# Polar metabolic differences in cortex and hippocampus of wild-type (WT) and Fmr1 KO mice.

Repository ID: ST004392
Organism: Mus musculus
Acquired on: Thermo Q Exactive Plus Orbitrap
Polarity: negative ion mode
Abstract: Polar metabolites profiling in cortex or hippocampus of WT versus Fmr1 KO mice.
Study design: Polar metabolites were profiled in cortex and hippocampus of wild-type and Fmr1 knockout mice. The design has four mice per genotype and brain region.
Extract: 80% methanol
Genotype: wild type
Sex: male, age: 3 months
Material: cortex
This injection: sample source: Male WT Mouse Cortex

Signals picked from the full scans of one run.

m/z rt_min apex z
103.501 1.64 2.4e5 -
524.300 1.64 2.2e5 1
103.557 1.64 2.1e5 -
229.498 1.64 1.9e5 -
229.373 1.64 1.7e5 -
745.698 1.64 1.2e5 3
103.613 1.64 1.2e5 -
928.975 1.64 1.2e5 2
229.623 1.64 1.1e5 -
521.734 1.64 9.8e4 -
228.205 1.64 9.8e4 -
103.500 1.64 6.5e4 -
748.487 1.64 5.6e4 -
85.772 1.64 5.5e4 -
97.149 1.64 4.7e4 -
612.989 1.64 4.6e4 -
319.228 1.64 4.3e4 -
388.253 1.64 4.2e4 -
295.137 1.64 3.5e4 -
307.195 1.64 3.3e4 -
267.144 1.64 6.4e4 -
532.277 1.64 5.0e4 -
945.506 1.66 2.0e5 2
910.478 1.66 2.0e5 2
522.237 1.66 1.8e5 2
569.272 1.66 1.3e5 -
303.233 1.66 1.3e5 1
483.274 1.66 1.0e5 1
483.258 1.66 8.5e4 -
248.582 1.66 7.0e4 -
556.277 1.66 6.3e4 -
229.309 1.66 5.9e4 -
513.237 1.66 5.3e4 -
295.228 1.66 4.6e4 -
240.059 1.66 4.5e4 -
272.231 1.66 4.2e4 -
229.749 1.66 3.8e4 -
651.974 1.66 3.7e4 -
309.154 1.66 3.7e4 -
537.226 1.66 3.4e4 -
220.178 1.66 3.0e4 -
620.995 1.67 1.2e5 3
523.288 1.67 4.6e4 -
679.010 1.67 3.6e4 3
601.974 1.67 3.5e4 -
257.240 1.69 2.3e5 1
928.468 1.69 1.6e5 -
241.181 1.69 6.1e4 -
269.131 1.69 5.4e4 1
249.078 1.69 3.4e4 -
507.273 1.69 4.7e4 -
311.223 1.69 3.5e4 -
478.294 1.69 3.5e4 1
213.186 1.71 1.8e5 -
522.284 1.71 1.7e5 -
271.228 1.71 1.7e5 -
252.074 1.71 1.5e5 1
236.096 1.71 9.7e4 -
300.263 1.71 9.1e4 -
206.163 1.71 9.1e4 -
410.238 1.71 6.7e4 -
143.070 1.71 5.9e4 -
220.146 1.71 5.1e4 -
279.197 1.71 4.5e4 -
643.289 1.71 6.7e4 1
524.279 1.71 3.9e4 1
496.269 1.71 3.3e4 1
248.080 1.73 1.5e5 -
848.606 1.73 9.8e4 -
274.112 1.73 5.3e4 -
270.216 1.73 5.0e4 -
135.944 1.73 4.4e4 -
243.196 1.73 3.6e4 -
255.124 1.73 3.6e4 -
255.197 1.74 4.3e4 -
500.279 1.74 3.2e4 -
269.140 1.76 2.5e5 -
452.279 1.76 8.9e4 -
183.138 1.76 8.6e4 -
241.072 1.76 7.4e4 -
197.154 1.76 6.4e4 -
239.129 1.76 5.8e4 -
207.139 1.76 5.7e4 -
80.337 1.76 5.6e4 -
584.358 1.76 5.4e4 1
223.134 1.76 5.3e4 -
227.165 1.76 5.0e4 -
728.560 1.76 4.9e4 -
177.055 1.76 4.3e4 -
315.254 1.76 4.2e4 -
744.557 1.76 4.0e4 -
136.996 1.76 3.5e4 -
257.212 1.76 3.2e4 -
283.155 1.76 3.0e4 -
285.207 1.76 3.3e4 -
437.268 1.76 3.2e4 -
167.143 1.78 1.0e5 -
480.310 1.78 9.7e4 -
249.149 1.78 7.8e4 -
823.588 1.78 5.5e4 -
